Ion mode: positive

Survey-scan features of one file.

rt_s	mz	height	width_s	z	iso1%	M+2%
214	788.402	7.0e3	3	-	-	-
214	853.707	6.9e3	2	2	54	-
214	786.920	6.8e3	2	-	-	-
214	572.141	6.5e3	2	-	-	-
214	286.200	9.5e3	3	-	-	-
214	648.767	8.0e3	2	2	68	-
214	857.960	7.8e3	3	-	-	-
214	689.631	6.3e3	2	-	-	-
214	779.403	2.5e4	2	3	114	-
214	608.304	1.5e4	2	3	84	-
214	594.296	7.6e3	2	2	83	-
214	608.637	1.1e4	2	-	-	-
215	598.825	5.2e3	2	2	108	-
215	599.072	6.2e3	2	-	-	-
215	199.188	5.1e3	184	-	-	-
215	715.060	7.1e3	2	-	-	-
216	476.911	2.2e4	2	3	84	-
216	761.165	1.2e4	2	-	-	-
216	236.168	6.2e3	4	-	-	-
216	716.055	6.0e3	2	3	194	-
216	695.881	4.0e4	2	2	64	-
216	706.870	2.0e4	2	2	76	-
216	714.858	1.7e4	2	-	-	-
216	760.409	1.5e4	2	2	135	-
216	613.340	1.4e4	2	2	59	-
216	371.264	6.1e3	10	-	-	-
216	725.845	5.1e3	2	-	-	-
216	716.226	8.7e3	3	3	92	-
216	236.164	5.2e3	5	-	-	-
217	825.445	6.9e3	2	1	40	-
217	607.550	5.2e3	2	-	-	-
217	272.936	7.9e3	3	-	-	-
217	149.059	1.5e4	2	-	-	-
217	703.574	8.6e3	26	1	51	-
217	759.576	5.0e3	6	-	-	-
218	861.429	2.0e4	2	3	142	-
218	656.065	1.1e4	3	2	44	-
218	862.426	1.1e4	3	-	-	-
218	524.852	6.2e3	3	-	-	-
218	525.056	9.6e3	2	-	-	-
218	525.254	9.0e3	2	-	-	-
218	655.813	8.1e3	3	2	114	-
218	312.152	5.9e3	2	-	-	-
218	126.994	5.2e3	3	-	-	-
218	745.887	7.0e3	2	-	-	-
218	786.426	6.3e3	3	3	143	-
218	635.345	5.6e3	3	-	-	-
219	736.401	3.4e4	2	2	49	-
219	736.649	2.9e4	2	-	-	-
219	736.148	1.8e4	2	-	-	-
219	981.518	7.2e3	2	3	89	-
219	746.139	6.7e3	2	-	-	-
219	371.264	6.2e3	12	-	-	-
219	597.113	5.4e3	2	-	-	-
219	596.911	5.2e3	2	-	-	-
219	788.931	4.1e4	2	2	61	-
219	789.184	4.1e4	2	-	-	-
219	788.678	2.3e4	2	1	48	-
219	638.942	7.0e3	2	-	-	-
219	639.139	5.5e3	2	-	-	-
219	759.570	5.2e3	3	-	-	-
219	255.945	1.2e4	2	-	-	-
219	670.865	8.7e3	2	-	-	-
219	331.204	7.6e3	2	-	-	-
219	768.416	5.4e3	3	-	-	-
219	670.857	7.0e3	3	-	-	-
219	798.419	6.6e3	3	2	76	-
219	236.999	6.6e3	8	-	-	-
219	670.608	6.1e3	2	2	102	-
220	255.942	1.3e4	2	-	-	-
220	218.148	5.6e3	2	-	-	-
220	377.207	3.6e4	2	1	24	-
220	237.002	6.2e3	1	-	-	-
221	892.274	6.5e3	2	-	-	-
221	743.560	5.7e3	3	2	96	-
221	917.087	5.2e3	2	-	-	-
221	737.402	3.3e4	2	-	-	-
221	884.681	3.2e4	2	-	-	-
221	884.882	2.8e4	2	-	-	-
221	884.480	2.5e4	3	1	16	-
221	737.237	2.4e4	2	3	115	-
221	885.081	1.9e4	2	-	-	-
221	737.740	1.9e4	2	-	-	-
221	885.285	9.7e3	2	-	-	-
221	743.729	9.4e3	2	-	-	-
221	892.467	7.0e3	3	-	-	-
221	711.901	6.4e3	2	-	-	-
221	764.408	5.8e3	2	2	58	-
221	738.068	5.5e3	2	-	-	-
221	892.070	5.5e3	2	-	-	-
221	884.277	1.0e4	2	-	-	-
221	547.779	5.8e3	2	2	62	-
222	218.151	5.3e3	7	-	-	-
223	857.792	1.4e4	2	-	-	-
223	814.636	9.5e3	2	-	-	-
223	815.034	7.6e3	2	-	-	-
223	815.242	5.0e3	2	-	-	-
224	818.786	1.8e4	2	3	126	-
224	858.131	1.1e4	2	-	-	-
224	857.470	9.8e3	2	1	70	-
224	624.078	5.9e3	1	-	-	-
224	653.089	5.2e3	2	-	-	-
225	337.226	4.1e4	2	1	21	-
225	255.942	1.2e4	3	-	-	-
225	255.945	1.3e4	6	-	-	-
225	239.966	8.7e3	39	1	21	-
225	126.990	5.2e3	7	-	-	-
225	232.927	7.7e3	12	-	-	-
225	837.265	6.8e3	3	-	-	-
225	784.580	6.3e3	12	-	-	-
226	837.455	9.4e3	2	-	-	-
226	837.663	7.3e3	2	-	-	-
226	853.260	7.2e3	2	-	-	-
226	236.999	6.3e3	7	-	-	-
226	837.859	5.2e3	2	-	-	-
226	914.489	2.8e4	2	-	-	-
226	914.700	1.6e4	2	-	-	-
226	913.699	1.5e4	3	-	-	-
226	773.417	1.3e4	2	-	-	-
226	773.167	1.3e4	2	-	-	-
226	853.459	9.6e3	3	-	-	-
226	921.679	8.5e3	3	-	-	-
226	788.919	6.1e3	2	-	-	-
226	747.404	5.3e3	2	-	-	-
226	658.783	5.2e3	1	-	-	-
227	913.896	3.6e4	2	1	24	-
227	761.586	2.4e4	3	1	47	-
227	768.070	9.8e3	2	3	109	-
227	921.887	7.9e3	2	-	-	-
227	772.916	7.7e3	2	-	-	-
227	921.484	7.5e3	2	-	-	-
227	946.513	6.5e3	2	-	-	-
227	658.636	6.2e3	2	-	-	-
227	861.752	6.2e3	2	-	-	-
227	922.086	5.9e3	2	-	-	-
227	765.417	5.5e3	2	-	-	-
227	765.573	5.5e3	2	3	86	-
227	762.246	3.4e4	3	-	-	-
227	914.300	3.4e4	2	-	-	-
227	768.235	1.1e4	2	3	79	-
227	853.869	5.0e3	3	-	-	-
227	929.491	1.2e4	2	-	-	-
227	929.825	8.9e3	2	-	-	-
227	706.859	5.5e3	2	-	-	-
227	686.572	5.0e3	2	-	-	-
228	385.146	2.5e4	2	1	16	-
228	686.777	6.0e3	2	-	-	-
228	177.952	5.6e3	33	-	-	-
229	204.175	5.4e3	2	-	-	-
230	844.254	1.5e4	3	-	-	-
230	872.227	1.3e4	2	-	-	-
230	871.974	1.3e4	2	2	79	-
230	844.053	1.3e4	2	-	-	-
230	844.453	1.2e4	2	-	-	-
230	844.654	9.2e3	2	-	-	-
230	872.726	6.7e3	2	-	-	-
230	844.857	5.1e3	2	-	-	-
230	398.760	7.4e3	19	2	50	-
230	676.797	6.2e3	1	-	-	-
230	780.552	7.1e3	13	-	-	-
230	871.733	5.6e3	2	-	-	-
230	758.567	2.3e4	23	-	-	-
230	807.640	1.2e4	3	-	-	-
230	807.439	1.1e4	2	-	-	-
230	807.836	8.7e3	3	-	-	-
230	892.996	8.1e3	2	2	77	-
230	815.232	6.6e3	3	-	-	-
230	608.747	6.1e3	2	-	-	-
230	815.427	6.0e3	1	-	-	-
230	808.037	5.6e3	1	-	-	-
230	465.212	5.6e3	2	-	-	-
230	807.242	5.3e3	2	-	-	-
231	742.658	1.7e4	2	2	55	-
231	742.913	1.5e4	2	-	-	-
231	742.410	9.4e3	2	2	147	-
231	622.743	2.8e4	3	-	-	-
231	778.175	2.7e4	2	2	54	-
231	622.946	2.4e4	2	-	-	-
231	777.923	1.6e4	2	2	135	-
231	623.140	1.5e4	3	-	-	-
231	361.201	1.5e4	2	1	21	-
231	866.865	7.8e3	2	-	-	-
231	623.344	7.6e3	2	-	-	-
231	866.672	6.2e3	2	-	-	-
231	594.126	5.1e3	2	-	-	-
232	867.070	7.1e3	2	-	-	-
232	686.972	5.5e3	2	-	-	-
232	686.775	5.2e3	2	-	-	-
232	787.913	5.2e3	2	-	-	-
232	630.332	5.1e3	2	-	-	-
233	399.770	8.6e3	17	-	-	-
233	478.329	5.6e3	23	-	-	-
234	852.790	6.6e3	2	3	113	-
234	724.388	5.3e3	3	-	-	-
234	783.572	5.0e3	4	-	-	-
234	232.927	7.3e3	4	-	-	-
235	255.942	1.1e4	8	-	-	-
235	884.143	6.0e3	2	3	143	-
235	699.131	2.2e4	2	2	53	-
235	655.554	1.9e4	2	-	-	-
235	699.382	1.8e4	2	-	-	-
235	698.881	1.3e4	3	1	42	-
235	931.828	1.2e4	2	-	-	-
235	819.436	9.7e3	3	-	-	-
235	932.176	9.0e3	2	-	-	-
235	663.615	8.1e3	2	2	49	-
235	663.358	7.5e3	3	-	-	-
235	708.612	7.4e3	2	-	-	-
235	567.096	6.9e3	2	-	-	-
235	783.172	6.7e3	2	2	137	-
235	783.918	6.1e3	3	-	-	-
235	626.945	5.7e3	2	-	-	-
235	663.144	5.6e3	2	-	-	-
235	932.499	5.5e3	2	-	-	-
235	627.141	5.4e3	2	-	-	-
235	566.898	5.3e3	2	-	-	-
236	818.939	1.9e4	2	2	59	-
236	819.193	1.7e4	2	-	-	-
236	655.753	1.2e4	3	-	-	-
236	655.153	1.1e4	3	-	-	-
236	784.582	9.0e3	14	-	-	-
236	818.689	8.6e3	2	1	60	-
236	931.509	7.0e3	3	-	-	-
236	655.961	6.5e3	2	-	-	-
236	708.374	6.1e3	3	2	97	-
236	666.363	5.5e3	2	-	-	-
236	655.352	2.1e4	2	-	-	-
236	759.569	1.0e4	14	-	-	-
236	780.552	8.6e3	12	-	-	-
236	773.429	5.4e3	2	2	91	-
236	662.942	5.1e3	2	-	-	-
236	908.736	7.3e3	2	-	-	-
236	773.672	5.0e3	3	2	63	-
236	782.565	1.3e4	22	-	-	-
237	900.487	6.7e3	3	-	-	-
237	924.123	5.4e3	2	-	-	-
237	288.218	5.1e3	2	-	-	-
237	760.585	3.3e4	23	-	-	-
237	232.930	6.0e3	3	-	-	-
238	759.569	8.5e3	7	-	-	-
238	742.411	1.4e4	2	2	56	-
238	742.667	1.3e4	2	-	-	-
238	594.136	1.1e4	2	-	-	-
238	808.579	6.7e3	7	-	-	-
238	593.935	5.3e3	2	-	-	-
239	742.169	7.6e3	2	-	-	-
239	703.574	5.4e3	5	-	-	-
239	787.603	7.3e3	14	-	-	-
240	783.576	7.1e3	9	-	-	-
240	714.372	5.6e3	2	-	-	-
241	188.918	1.4e4	3	-	-	-
241	194.153	1.4e4	244	-	-	-
241	273.951	7.3e3	4	-	-	-
242	810.600	5.1e3	5	-	-	-
242	786.599	1.3e4	25	-	-	-
242	784.586	8.4e3	5	-	-	-
243	805.203	9.0e3	2	2	50	-
243	805.445	8.3e3	2	-	-	-
243	788.611	6.3e3	6	-	-	-
243	237.002	5.0e3	3	-	-	-
244	255.942	7.9e3	3	-	-	-
245	554.248	1.1e4	3	-	-	-
245	462.268	1.0e4	3	1	32	-
245	810.588	5.5e3	3	-	-	-
248	296.117	8.5e3	2	-	-	-
248	512.198	7.4e3	14	-	-	-
248	833.716	1.1e4	3	-	-	-
248	833.470	1.1e4	2	1	26	-
248	299.110	5.7e3	3	-	-	-
249	366.138	7.4e3	15	-	-	-
249	783.571	5.3e3	3	-	-	-
250	375.235	5.6e3	2	-	-	-
252	255.945	8.9e3	3	-	-	-
252	213.145	9.2e3	2	-	-	-
252	861.739	9.6e3	2	2	64	-
253	861.988	8.9e3	2	-	-	-
253	357.138	5.6e3	3	-	-	-
254	266.170	8.2e3	3	-	-	-
254	261.110	5.4e3	2	-	-	-
254	226.178	5.1e3	2	-	-	-
254	758.574	5.9e3	4	-	-	-
257	479.142	2.4e4	4	1	20	104
257	217.578	9.0e3	2	-	-	-
257	206.070	7.6e3	2	-	-	-
257	470.137	6.3e3	2	-	-	-
257	472.137	5.5e3	2	-	-	-
257	239.966	7.6e3	18	-	-	-
257	197.064	5.5e3	2	-	-	-
257	202.215	1.1e4	2	-	-	-
258	290.075	9.6e3	5	-	-	-
258	177.950	5.3e3	7	-	-	-
258	236.999	6.7e3	25	-	-	-
259	272.933	7.3e3	20	-	-	-
259	353.229	7.2e3	3	-	-	-
260	262.236	1.4e4	3	-	-	-
261	199.181	3.9e4	3	1	11	-
262	218.151	5.4e3	8	-	-	-
263	252.636	3.3e4	2	2	31	-
263	488.295	2.0e4	3	-	-	-
263	504.264	2.2e4	2	1	29	-
264	585.274	5.7e3	2	-	-	-
264	246.151	1.2e4	4	-	-	-
265	216.098	5.5e3	2	-	-	-
266	181.085	1.0e4	3	-	-	-
266	237.002	5.6e3	3	-	-	-
266	786.597	5.4e3	4	-	-	-
267	126.995	5.1e3	4	-	-	-
268	255.945	1.0e4	1	-	-	-
268	272.936	7.1e3	3	-	-	-
269	165.046	7.7e3	155	-	-	-
269	464.282	1.0e4	3	1	23	-
269	538.251	5.9e3	4	-	-	-
270	927.723	5.9e3	3	-	-	-
270	218.148	5.3e3	2	-	-	-
270	927.349	7.6e3	4	-	-	-
270	927.471	7.2e3	3	-	-	-
271	241.977	2.5e4	2	-	-	-
271	316.052	1.9e4	1	-	-	-
271	198.939	1.8e4	1	-	-	-
271	188.917	1.5e4	2	-	-	-
271	318.875	1.4e4	2	-	-	-
271	101.950	1.3e4	74	-	-	-
271	231.907	1.2e4	193	-	-	-
271	273.953	8.3e3	3	-	-	-
271	255.945	1.3e4	8	-	-	-
271	927.219	8.4e3	3	-	-	-
271	927.590	5.5e3	4	-	-	-
272	165.048	6.9e3	2	-	-	-
273	272.933	8.4e3	6	-	-	-
273	786.596	5.1e3	3	-	-	-
274	557.219	1.3e4	3	1	29	-
274	239.966	8.1e3	7	-	-	-
275	360.274	6.4e3	3	-	-	-
275	464.282	5.7e3	3	1	31	-
276	272.936	8.1e3	4	-	-	-
276	218.151	6.1e3	9	-	-	-
276	287.173	8.2e3	3	-	-	-
277	761.588	5.6e3	19	-	-	-
278	367.136	7.2e3	3	-	-	-
278	250.177	1.7e4	7	1	15	-
279	177.951	5.8e3	23	-	-	-
280	301.074	5.2e3	56	-	-	-
282	758.573	6.1e3	10	-	-	-
283	272.936	8.7e3	5	-	-	-
284	292.150	1.8e4	4	1	17	-
284	292.153	2.0e4	3	1	15	-
284	583.254	6.3e3	2	1	38	-
285	255.942	1.1e4	3	-	-	-
285	236.999	7.4e3	9	-	-	-
285	156.041	1.0e4	200	-	-	-
285	165.045	7.7e3	21	2	18	-
286	147.035	5.7e3	106	-	-	-
286	126.989	5.8e3	2	-	-	-
287	215.093	5.4e3	37	-	-	-
287	272.933	8.9e3	12	-	-	-
288	126.993	5.7e3	4	-	-	-
290	447.239	1.1e4	3	-	-	-
290	353.155	7.2e3	3	-	-	-
290	224.124	1.9e4	2	-	-	-
290	244.638	1.8e4	3	2	29	-
290	233.127	9.6e3	3	2	30	-
290	431.275	9.3e3	3	1	26	-
290	493.246	7.7e3	3	-	-	-
290	337.250	4.9e3	3	-	-	-
290	226.628	5.0e3	3	-	-	-
291	365.274	6.0e3	3	-	-	-
292	309.131	1.8e4	3	1	14	-
292	272.933	8.9e3	8	-	-	-
293	255.942	1.2e4	3	-	-	-
293	126.989	5.7e3	4	-	-	-
294	236.999	6.8e3	13	-	-	-
294	299.183	3.2e4	3	1	13	-
294	488.265	6.5e3	3	-	-	-
294	414.300	3.8e4	3	1	26	-
294	472.301	6.2e3	2	-	-	-
294	488.272	6.0e3	3	-	-	-
295	758.575	5.6e3	5	-	-	-
296	165.048	6.8e3	6	2	18	-
296	758.566	5.4e3	13	-	-	-
298	344.221	6.0e3	3	-	-	-
298	616.431	5.5e3	2	-	-	-
299	614.180	9.4e3	4	1	36	-
299	288.287	6.7e3	2	-	-	-
299	245.077	6.3e3	3	-	-	-
299	385.305	5.9e3	2	-	-	-
299	130.966	3.0e4	186	1	5	-
299	239.966	9.7e3	19	-	-	-
299	272.933	8.4e3	4	-	-	-
301	298.042	4.0e4	1	-	-	-
301	241.975	1.8e4	2	-	-	-
301	188.918	1.7e4	2	-	-	-
301	316.053	1.4e4	2	-	-	-
301	319.192	7.6e3	2	-	-	-
301	77.037	5.0e3	2	-	-	-
301	414.299	3.2e4	3	1	24	-
301	167.013	1.7e4	119	-	-	-
301	472.300	5.4e3	3	-	-	-
301	488.269	6.1e3	3	-	-	-
302	218.151	5.6e3	5	-	-	-
302	237.002	6.5e3	8	-	-	-
